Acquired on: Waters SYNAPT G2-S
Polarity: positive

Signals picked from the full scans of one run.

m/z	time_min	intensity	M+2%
170.092	0.62	8.4e4	-
164.920	0.62	1.6e4	-
109.076	0.62	8.8e3	-
126.103	0.62	6.9e3	-
161.980	0.62	3.3e3	-
144.102	0.71	1.1e5	-
114.066	0.71	9.4e4	-
142.948	0.71	2.8e3	-
217.155	0.76	5.5e4	-
100.076	0.76	1.3e4	-
125.035	0.76	7.2e3	-
211.106	0.76	5.3e3	-
156.077	0.76	3.2e3	-
114.092	0.76	2.6e3	-
154.050	0.76	2.6e3	-
152.071	0.76	2.6e3	-
167.057	0.85	1.0e5	-
204.123	0.85	5.6e4	-
169.036	0.85	2.9e4	-
152.032	0.85	8.3e3	-
368.153	0.85	7.3e3	-
145.050	0.85	5.5e3	-
252.972	0.85	4.4e3	-
269.074	0.85	4.4e3	-
130.050	0.85	4.2e3	-
124.076	0.85	3.8e3	-
141.041	0.85	2.9e3	-
165.066	0.85	2.6e3	-
221.064	0.85	2.5e3	-
229.155	0.90	1.5e5	1
215.016	0.90	8.6e4	-
236.998	0.90	1.9e4	-
142.086	0.90	9.5e3	-
325.052	0.90	8.7e3	-
201.956	0.90	7.7e3	-
393.982	0.90	7.0e3	-
137.046	0.90	6.7e3	-
132.987	0.90	3.5e3	-
149.021	0.90	3.2e3	-
112.040	0.90	2.3e3	-
